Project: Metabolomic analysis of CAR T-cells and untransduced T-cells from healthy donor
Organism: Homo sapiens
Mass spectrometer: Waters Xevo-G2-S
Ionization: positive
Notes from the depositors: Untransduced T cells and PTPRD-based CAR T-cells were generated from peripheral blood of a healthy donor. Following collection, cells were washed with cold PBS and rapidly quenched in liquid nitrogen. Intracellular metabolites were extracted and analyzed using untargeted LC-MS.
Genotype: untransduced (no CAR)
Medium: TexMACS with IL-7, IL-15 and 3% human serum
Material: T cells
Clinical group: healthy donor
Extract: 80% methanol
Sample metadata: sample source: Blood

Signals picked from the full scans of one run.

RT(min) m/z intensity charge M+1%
17.06 465.308 1.3e5 - -
17.06 730.623 1.2e5 - -
17.06 617.438 1.2e5 - -
17.06 494.447 1.1e5 - -
17.06 855.613 1.1e5 - -
17.06 878.715 1.1e5 1 51
17.06 494.879 8.2e4 - -
17.06 899.642 8.1e4 - -
17.06 884.672 7.7e4 - -
17.06 929.681 7.0e4 - -
17.06 950.775 4.1e4 - -
17.06 436.432 3.3e4 - -
17.06 497.278 2.8e4 - -
17.08 995.693 2.4e5 1 55
17.08 1039.723 1.7e5 1 51
17.08 509.339 1.6e5 - -
17.08 553.368 1.4e5 2 67
17.08 255.252 1.3e5 - -
17.08 457.346 1.3e5 - -
17.08 538.474 1.2e5 - -
17.08 519.372 1.2e5 2 44
17.08 1011.671 1.1e5 - -
17.08 1083.754 1.0e5 - -
17.08 990.736 9.8e4 - -
17.08 563.405 9.3e4 2 51
17.08 971.725 9.0e4 - -
17.08 283.197 8.8e4 - -
17.08 696.708 8.5e4 - -
17.08 541.386 8.4e4 2 64
17.08 607.437 8.2e4 2 49
17.08 922.745 7.9e4 1 52
17.08 472.864 7.4e4 - -
17.08 943.672 6.8e4 1 42
17.08 662.484 6.8e4 - -
17.08 516.894 6.6e4 - -
17.08 1015.754 6.5e4 1 51
17.08 538.910 6.4e4 - -
17.08 497.860 6.2e4 - -
17.08 629.443 5.5e4 2 78
17.08 560.923 5.4e4 - -
17.08 966.774 5.0e4 1 77
17.08 987.701 4.9e4 1 45
17.08 661.469 4.8e4 - -
17.08 973.709 4.8e4 - -
17.08 1059.783 4.3e4 1 44
17.08 1010.803 3.8e4 - -
17.08 1103.813 3.7e4 - -
17.08 1031.730 3.6e4 - -
17.08 476.337 3.5e4 - -
17.08 819.688 3.4e4 - -
17.08 520.367 3.3e4 - -
17.09 501.400 2.0e5 1 16
17.09 326.331 1.5e5 - -
17.09 582.505 1.1e5 - -
17.09 626.535 1.1e5 - -
17.09 597.397 6.3e4 - -
17.09 585.419 6.3e4 2 69
17.09 564.404 5.5e4 - -
17.09 582.939 5.4e4 - -
17.09 626.971 4.4e4 - -
17.09 604.954 4.3e4 - -
17.09 648.982 3.5e4 - -
17.09 651.967 3.4e4 - -
17.09 675.521 3.3e4 - -
17.09 670.999 3.3e4 - -
17.09 524.486 3.0e4 - -
17.11 545.427 2.0e5 - -
17.11 709.529 1.3e5 - -
17.11 270.300 9.7e4 - -
17.11 651.479 8.2e4 - -
17.11 665.467 5.9e4 - -
17.11 338.369 5.7e4 - -
17.11 969.749 5.3e4 - -
17.11 616.540 5.2e4 - -
17.11 458.386 3.6e4 - -
17.13 758.625 1.7e5 - -
17.13 753.560 1.2e5 - -
17.13 599.533 1.2e5 - -
17.13 721.545 9.2e4 - -
17.13 496.370 6.3e4 2 71
17.13 621.446 6.2e4 - -
17.13 413.218 5.3e4 - -
17.13 251.066 5.1e4 - -
17.13 464.858 3.8e4 - -
17.13 725.515 3.5e4 - -
17.15 790.653 2.3e5 1 45
17.15 862.691 2.3e5 - -
17.15 911.666 2.1e5 1 47
17.15 489.344 1.1e5 - -
17.15 467.325 1.1e5 - -
17.15 955.695 1.1e5 - -
17.15 950.754 8.1e4 1 57
17.15 423.294 6.2e4 - -
17.15 486.866 4.9e4 - -
17.15 572.509 4.6e4 - -
17.15 636.691 3.7e4 - -
17.15 957.696 3.4e4 - -
17.16 677.527 2.2e5 1 37
17.16 268.284 1.6e5 - -
17.16 376.348 1.5e5 - -
17.16 633.494 1.3e5 - -
17.16 354.364 1.1e5 - -
17.16 406.385 7.0e4 - -
17.16 819.677 7.0e4 - -
17.16 577.407 5.8e4 - -
17.16 999.723 5.8e4 - -
17.16 593.425 5.1e4 - -
17.16 809.603 4.2e4 - -
17.16 530.902 3.6e4 - -
17.18 457.337 1.4e5 1 24
17.18 509.448 1.2e5 - -
17.18 352.206 1.0e5 - -
17.18 327.228 8.3e4 - -
17.18 369.382 3.2e4 - -
17.18 579.574 3.1e4 - -
17.18 433.217 3.0e4 - -
17.18 350.213 2.7e4 - -
17.20 615.538 2.4e5 - -
17.20 339.278 2.1e5 1 22
17.20 553.474 1.4e5 - -
17.20 399.243 1.3e5 - -
17.20 709.543 1.1e5 - -
17.20 597.508 9.9e4 - -
17.20 455.352 8.5e4 - -
17.20 685.569 6.8e4 - -
17.20 765.575 5.8e4 - -
17.20 637.452 5.8e4 - -
17.20 773.634 4.1e4 - -
17.21 723.523 2.5e5 1 36
17.21 767.552 2.0e5 1 36
17.21 883.667 2.0e5 1 43
17.21 703.597 1.9e5 - -
17.21 927.695 1.3e5 1 54
17.21 641.540 9.8e4 - -
17.21 835.687 8.1e4 - -
17.21 812.584 6.7e4 - -
17.21 972.727 4.4e4 - -
17.21 729.599 4.4e4 - -
17.23 160.629 2.3e5 - -
17.23 181.144 2.3e5 - -
17.23 226.234 1.2e5 - -
17.23 240.252 1.0e5 - -
17.23 212.217 9.8e4 - -
17.23 198.200 8.1e4 - -
17.23 149.144 5.9e4 - -
17.23 884.886 4.3e4 - -
17.23 435.383 3.4e4 - -
17.26 504.353 1.4e5 - -
17.26 505.348 4.9e4 - -
17.26 526.334 4.7e4 - -
17.26 465.266 4.2e4 - -
17.26 757.687 4.0e4 - -
17.26 608.439 2.7e4 - -
17.28 848.636 2.1e5 1 49
17.28 205.648 2.1e5 2 22
17.28 353.294 1.9e5 - -
17.28 413.308 1.3e5 1 20
17.28 313.298 1.2e5 - -
17.28 437.269 1.1e5 1 18
17.28 676.509 9.0e4 - -
17.28 342.295 8.7e4 - -
17.28 197.659 4.5e4 - -
17.28 369.383 4.4e4 - -
17.28 551.545 3.5e4 - -
17.28 235.150 3.1e4 - -
17.28 371.349 2.7e4 - -
17.29 554.493 2.2e5 - -
17.29 185.133 2.0e5 2 22
17.29 399.282 1.1e5 1 32
17.29 483.263 9.3e4 - -
17.29 549.536 3.9e4 - -
17.29 734.629 3.6e4 1 72
17.29 689.618 3.5e4 - -
17.29 433.323 2.9e4 - -
17.31 621.469 9.3e4 - -
17.31 433.363 4.3e4 - -
17.33 409.412 5.9e4 - -
17.33 436.390 4.5e4 - -
17.35 336.352 2.5e5 - -
17.35 550.431 1.4e5 - -
17.35 392.325 1.2e5 - -
17.35 832.639 9.8e4 - -
17.35 824.630 5.5e4 - -
17.35 319.323 5.2e4 - -
17.35 395.395 4.4e4 - -
17.35 953.715 3.6e4 - -
17.35 854.625 3.6e4 - -
17.35 582.944 3.0e4 - -
17.36 616.614 1.0e5 - -
17.36 525.396 8.7e4 - -
17.36 808.634 6.6e4 - -
17.36 609.408 5.9e4 - -
17.36 593.423 4.7e4 - -
17.36 383.225 4.3e4 - -
17.36 1021.780 3.3e4 - -
17.38 753.017 3.8e4 - -
17.38 666.486 2.9e4 - -
17.40 551.375 6.5e4 - -
17.40 874.648 5.4e4 - -
17.40 796.542 4.8e4 2 82
